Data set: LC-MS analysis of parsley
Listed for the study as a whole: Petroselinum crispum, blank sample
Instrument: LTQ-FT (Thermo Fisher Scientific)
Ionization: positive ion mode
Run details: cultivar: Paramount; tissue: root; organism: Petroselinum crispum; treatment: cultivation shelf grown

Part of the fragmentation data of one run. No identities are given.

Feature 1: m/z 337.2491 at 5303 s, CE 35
288.2200; 495
305.3315; 999
320.2710; 111

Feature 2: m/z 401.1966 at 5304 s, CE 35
128.9728; 207
141.0344; 347
151.0685; 229
152.9583; 257
155.0913; 572
167.0024; 237
169.1088; 294
183.1218; 166
187.1335; 145
197.1964; 129
199.1118; 130
201.0897; 154
207.1191; 162
209.2003; 122
211.1601; 258
213.1440; 167
215.0162; 290
223.1290; 145
225.2145; 148
229.1611; 430
243.2531; 419
253.1115; 132
255.1768; 198
263.0739; 212
283.1464; 325
295.3032; 136
303.2633; 364
313.1829; 999
317.2061; 384
331.2798; 452
339.2659; 556
341.2513; 310
355.3599; 418
373.3560; 184
383.2954; 820
384.3500; 456

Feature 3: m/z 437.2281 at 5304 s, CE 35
183.0446; 112
193.1681; 430
199.0330; 67
211.1491; 233
227.0319; 999
264.2801; 56
326.0345; 123
375.6823; 82
376.2837; 945
392.3451; 205
393.3684; 81
400.9610; 83
404.0419; 665
419.3166; 518
420.1867; 165

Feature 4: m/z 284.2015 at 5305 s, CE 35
121.9922; 75
130.0731; 214
143.9774; 62
156.0097; 329
156.9858; 999
158.0258; 124
160.0350; 48
161.0772; 47
168.1022; 76
170.0438; 94
171.1252; 70
172.0937; 135
174.0835; 52
182.1581; 63
184.0488; 79
185.1081; 100
186.0962; 223
198.0780; 99
199.1034; 212
200.1313; 349
213.1364; 56
214.2165; 70
225.1804; 56
228.1379; 48
242.2301; 198
243.2220; 48
254.1673; 184
256.1748; 923
266.2051; 200
267.1378; 53

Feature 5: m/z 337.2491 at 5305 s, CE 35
288.2320; 450
305.2148; 999
320.3093; 100

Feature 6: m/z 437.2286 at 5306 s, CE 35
165.8673; 64
183.0933; 44
193.1878; 221
211.0145; 165
227.1028; 803
264.0223; 121
376.2590; 999
391.9907; 226
404.0335; 700
409.3899; 47
418.4960; 88
419.2464; 506
420.0612; 237

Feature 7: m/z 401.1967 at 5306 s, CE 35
130.9809; 109
141.0535; 262
150.9716; 264
155.0411; 559
169.0481; 462
179.0838; 202
183.0712; 134
197.0212; 251
201.1467; 190
211.1768; 292
213.1114; 105
223.0216; 108
225.0693; 223
229.1344; 199
239.2368; 121
241.1656; 135
243.2517; 234
255.0578; 155
263.0706; 106
269.2486; 116
271.2703; 130
279.7126; 138
281.3156; 173
283.3207; 274
295.1746; 115
303.0712; 210
313.1823; 442
317.1501; 356
331.2516; 368
339.2678; 312
341.2562; 252
355.3355; 420
373.2502; 124
382.1224; 219
383.1963; 999
384.2651; 392

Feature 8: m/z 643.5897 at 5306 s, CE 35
190.0714; 75
228.2243; 75
261.2110; 73
273.2561; 124
279.2284; 50
293.0582; 112
301.6964; 63
369.4468; 81
380.2779; 69
407.4053; 99
414.0269; 69
429.2155; 171
444.8177; 159
468.7195; 68
470.1306; 81
477.0549; 57
495.3193; 123
497.2390; 165
497.9368; 99
499.2788; 87
517.9398; 63
525.4642; 63
568.4467; 147
569.3422; 75
575.5721; 75
599.2482; 81
607.6223; 69
615.5096; 69
625.4231; 999

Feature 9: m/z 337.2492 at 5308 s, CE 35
288.3300; 475
305.2865; 999
320.2050; 112

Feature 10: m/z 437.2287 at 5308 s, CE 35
165.7959; 61
193.1916; 267
210.9288; 162
227.0766; 999
315.0728; 42
326.0143; 98
376.2179; 780
377.3448; 44
391.0965; 45
392.2378; 146
393.2177; 54
403.8947; 453
418.4773; 140
419.2505; 539
420.0781; 132

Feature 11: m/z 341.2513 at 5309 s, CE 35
247.2055; 57
305.2388; 44
323.3699; 999

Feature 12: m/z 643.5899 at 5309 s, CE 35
272.8822; 123
337.0682; 164
373.0875; 88
383.3885; 79
398.2831; 69
408.9815; 145
416.4235; 97
423.4333; 136
429.3331; 69
435.2664; 97
473.2567; 116
496.3425; 97
529.5870; 97
569.6624; 127
576.8509; 69
579.0287; 116
584.7438; 107
608.7440; 116
614.4205; 107
620.5383; 208
625.3719; 999
629.7606; 145

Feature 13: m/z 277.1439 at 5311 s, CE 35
82.9019; 999
135.1060; 45
137.1088; 45
149.0128; 69
156.9079; 47
179.1839; 72
181.0876; 54
187.1322; 57
195.0599; 150
221.1235; 79
231.0892; 60
233.1364; 81
234.1386; 75
235.2049; 482
241.1419; 67
249.2328; 131
259.2158; 433

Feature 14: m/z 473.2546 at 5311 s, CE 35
159.0191; 415
172.9643; 463
189.1619; 309
193.1348; 888
199.2168; 495
201.1053; 525
213.1322; 571
217.1667; 786
227.1301; 388
245.1187; 999
246.1849; 543
269.3307; 329
271.1631; 311
273.2364; 945
287.2386; 353
297.2343; 535
312.3843; 334
313.3900; 397
314.2540; 390
325.2630; 617
339.3977; 751
340.3278; 679
349.2404; 523
363.2442; 566
367.2345; 559
373.4187; 370
381.4659; 808
383.2080; 353
386.3891; 468
393.4308; 312
423.2027; 396
427.2937; 491
439.5002; 547
445.4819; 323
454.5063; 980
455.3526; 974

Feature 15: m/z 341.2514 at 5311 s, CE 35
323.2642; 999

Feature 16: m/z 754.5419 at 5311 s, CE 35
308.8179; 75
317.2671; 69
336.9737; 57
390.1559; 69
391.3609; 86
392.0110; 88
400.3257; 59
426.9987; 112
445.0771; 93
448.5486; 57
492.5529; 57
496.5345; 69
498.6942; 69
502.7637; 88
523.6509; 69
534.7894; 51
542.5367; 75
559.9835; 69
632.7535; 63
633.4957; 68
640.3002; 94
654.4877; 106
655.8077; 86
664.3470; 62
665.8875; 123
705.1015; 82
707.9108; 320
709.6441; 69
713.1594; 63
721.4941; 51
722.9319; 57
731.6264; 235
735.3790; 284
736.4866; 999
737.3135; 62
744.5750; 137

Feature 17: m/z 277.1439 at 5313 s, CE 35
82.9397; 999
179.0998; 67
195.0074; 222
231.2542; 44
235.1670; 366
236.1016; 50
249.2787; 65
259.2593; 139

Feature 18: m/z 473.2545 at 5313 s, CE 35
158.9701; 338
171.1622; 417
173.0304; 412
187.0244; 366
189.0532; 251
191.1275; 309
193.0436; 708
199.0580; 359
201.1156; 415
203.0495; 292
209.1955; 543
213.1153; 362
217.1496; 901
221.0862; 372
227.1004; 317
229.1481; 626
243.0588; 374
245.1402; 815
269.2329; 422
273.1841; 307
296.2284; 346
339.2395; 361
340.3264; 634
347.2988; 363
363.2144; 361
367.3177; 557
368.2108; 521
375.3783; 364
381.3920; 999
401.2536; 286
410.3816; 563
413.3507; 267
438.8051; 363
439.4095; 257
454.4906; 464
455.3974; 744

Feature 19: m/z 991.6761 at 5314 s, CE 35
478.4203; 410
496.3690; 999
510.5381; 49
599.3781; 57
932.5015; 46
973.7207; 41

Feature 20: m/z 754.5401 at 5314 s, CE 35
267.2209; 97
280.1665; 135
337.2843; 97
396.0043; 99
427.2610; 99
443.3699; 126
468.8981; 165
482.5551; 107
501.1467; 220
505.3578; 107
509.5378; 184
531.3618; 201
548.5578; 107
552.2797; 105
557.4330; 156
585.8540; 210
593.4462; 88
608.3931; 110
624.4318; 334
632.2201; 97
635.4798; 97
648.3013; 88
683.5195; 239
717.6462; 126
721.9694; 78
732.1138; 172
736.3336; 999
737.6382; 145

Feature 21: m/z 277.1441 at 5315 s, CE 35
82.9540; 999
195.0229; 223
217.1525; 69
235.0924; 301
236.0720; 66
245.0989; 42
259.1459; 223

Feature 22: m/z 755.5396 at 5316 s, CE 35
244.0154; 382
296.2652; 176
321.2058; 310
353.3339; 253
388.4095; 234
451.4336; 272
453.3975; 215
474.6870; 234
493.3835; 291
496.7709; 349
499.4003; 374
501.3781; 195
503.3257; 199
520.5848; 195
523.3703; 215
544.7634; 448
551.7491; 234
582.4584; 215
595.6796; 465
597.4363; 387
600.4590; 214
607.5880; 195
616.4468; 325
623.7568; 465
643.6673; 215
653.7386; 291
680.3070; 415
709.4175; 351
710.6802; 325
711.5933; 306
719.2148; 214
721.6021; 500
722.6379; 194
723.4315; 999
737.6152; 908
738.3588; 232

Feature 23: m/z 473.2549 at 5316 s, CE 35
187.1412; 295
193.1665; 559
199.0522; 438
201.1657; 391
203.0884; 536
210.8843; 390
215.1249; 304
217.1722; 424
227.1555; 386
245.0933; 979
263.1193; 295
283.3152; 384
287.2536; 308
296.0902; 435
297.2464; 293
311.2807; 824
314.2999; 382
315.2335; 468
321.2404; 402
325.1521; 510
339.3263; 541
340.3635; 637
347.3155; 306
359.3188; 307
363.0659; 432
367.6976; 587
374.3534; 515
376.9373; 360
381.4400; 774
387.4088; 488
388.2859; 413
401.4945; 375
411.4299; 381
415.4010; 351
454.4692; 999
455.3582; 718

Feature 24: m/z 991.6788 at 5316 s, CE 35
478.4076; 312
496.4547; 999
510.5546; 58
599.3516; 62

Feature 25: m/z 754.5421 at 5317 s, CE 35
304.3333; 213
390.9504; 195
404.1711; 195
443.4675; 300
445.2010; 261
470.4152; 195
512.0255; 230
514.4759; 160
521.6450; 213
536.6660; 231
594.2585; 195
611.8090; 195
618.6735; 245
640.8804; 260
642.9849; 265
692.5241; 178
707.5964; 228
708.4457; 300
709.5475; 195
721.5721; 494
735.5410; 739
736.5451; 999
737.3900; 492
738.0799; 247
745.0071; 178

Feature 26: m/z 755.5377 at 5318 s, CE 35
247.2544; 125
270.3065; 173
310.3228; 145
377.2339; 125
399.4501; 114
401.2175; 124
410.3221; 235
422.9861; 166
449.3650; 204
461.1202; 145
480.7257; 105
499.3889; 314
515.5179; 245
523.4014; 235
537.5753; 145
541.1948; 104
596.0374; 276
611.6805; 166
634.3729; 368
641.4859; 146
643.4527; 125
645.4156; 125
663.6757; 176
667.6462; 104
680.1097; 104
697.3224; 187
707.6871; 237
709.3956; 231
710.6551; 166
715.1818; 205
717.1302; 245
719.5129; 135
723.5147; 115
727.7966; 132
736.7015; 776
737.4415; 999

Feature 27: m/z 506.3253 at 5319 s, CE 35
365.4288; 720
488.2516; 999

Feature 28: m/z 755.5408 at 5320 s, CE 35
373.3073; 202
375.2067; 173
397.2479; 205
474.5197; 142
494.6702; 189
499.5454; 381
537.9808; 262
550.7913; 282
559.3776; 142
565.0253; 251
571.5134; 142
577.3570; 559
582.1250; 189
585.4546; 142
596.2443; 173
612.6074; 231
643.6497; 146
659.3854; 141
666.7369; 148
667.5383; 262
692.3924; 201
696.5889; 142
709.4359; 158
719.1530; 176
724.9852; 372
736.7021; 999
737.3437; 588
738.0388; 294
738.9694; 282

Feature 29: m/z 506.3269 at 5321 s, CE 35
291.3445; 61
365.3757; 553
445.1657; 43
478.3169; 42
488.2125; 999
489.2648; 44

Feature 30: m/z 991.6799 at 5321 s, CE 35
478.3885; 351
479.4356; 94
496.3687; 999
497.3995; 241
510.4977; 70
599.2933; 117

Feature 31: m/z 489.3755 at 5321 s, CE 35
209.2522; 137
216.9558; 44
233.2773; 88
237.1185; 45
265.2769; 48
275.1705; 58
289.2170; 55
296.2884; 43
309.3838; 109
319.3794; 103
333.1783; 79
335.2700; 100
343.4076; 64
344.3855; 74
345.2855; 77
347.3642; 136
349.3494; 87
359.3458; 63
361.3973; 123
362.3829; 102
363.4337; 209
375.3816; 58
381.3677; 62
390.3512; 195
391.4477; 265
403.4221; 151
405.4386; 76
406.3423; 53
417.3090; 53
419.2551; 61
431.4780; 179
432.6729; 69
433.4950; 207
460.2831; 83
471.3869; 999
474.3713; 66

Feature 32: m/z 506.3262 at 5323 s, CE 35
365.3494; 836
445.2750; 92
488.3161; 999

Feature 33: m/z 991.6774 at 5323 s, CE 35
478.3904; 407
479.5347; 77
496.4089; 999
497.4712; 204
510.4653; 73
599.2795; 112

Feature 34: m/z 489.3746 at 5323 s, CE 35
195.0602; 199
218.9998; 174
247.1339; 289
251.2352; 347
257.2286; 207
265.2147; 184
273.1917; 304
275.3028; 267
285.1789; 213
287.2260; 355
301.2036; 197
309.3125; 220
321.1141; 261
343.3290; 190
347.3189; 528
348.7028; 292
357.7472; 258
358.9683; 240
362.3254; 238
363.4414; 590
364.3410; 232
377.2464; 222
387.4451; 222
389.6740; 223
390.3295; 807
391.3849; 949
392.2459; 161
404.1332; 158
405.4787; 340
417.4777; 298
432.4815; 284
445.9461; 281
459.7262; 290
460.7585; 184
461.5561; 999
474.4237; 406

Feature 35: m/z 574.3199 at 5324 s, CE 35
182.0813; 74
184.8775; 94
244.0826; 68
262.0915; 999
478.3917; 41
556.4202; 319

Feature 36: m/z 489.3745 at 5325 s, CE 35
145.1397; 125
181.0034; 111
203.2133; 269
219.1321; 130
231.2077; 110
243.1514; 112
245.0563; 127
259.1826; 324
261.3062; 203
263.0982; 206
290.3170; 127
291.1819; 138
305.3813; 273
315.1923; 319
347.2657; 661
349.3750; 298
350.1191; 100
362.7280; 289
365.4207; 253
371.3174; 151
376.3012; 132
380.3871; 152
385.2611; 273
390.3286; 487
391.3956; 999
404.3148; 114
405.4590; 520
406.3387; 151
431.3859; 328
432.4619; 297
433.4572; 770
443.3888; 115
444.9445; 234
447.4183; 298
460.2071; 435
461.4729; 899

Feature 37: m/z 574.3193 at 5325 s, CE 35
182.1142; 101
184.9569; 74
244.1182; 96
262.0555; 999
555.8918; 69
556.5496; 213

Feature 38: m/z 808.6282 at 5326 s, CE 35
313.3549; 65
419.4504; 164
496.4544; 999
790.4891; 117

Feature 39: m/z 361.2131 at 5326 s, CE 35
150.9425; 67
157.0619; 47
165.1703; 47
176.0148; 47
178.8830; 102
205.1100; 51
207.1501; 160
218.0874; 77
219.1357; 109
221.1131; 97
235.1734; 83
259.0261; 105
261.1864; 86
263.2621; 230
273.0258; 67
276.8701; 853
291.3482; 140
314.2978; 51
325.0508; 47
328.3060; 51
331.0777; 171
332.1345; 164
332.7590; 83
333.3792; 506
334.2526; 51
343.3042; 999
344.4073; 208
346.4135; 172
352.4012; 208

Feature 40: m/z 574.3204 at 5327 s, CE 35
182.0013; 89
185.0334; 74
244.0767; 79
262.1344; 999
555.6954; 72
556.4409; 268
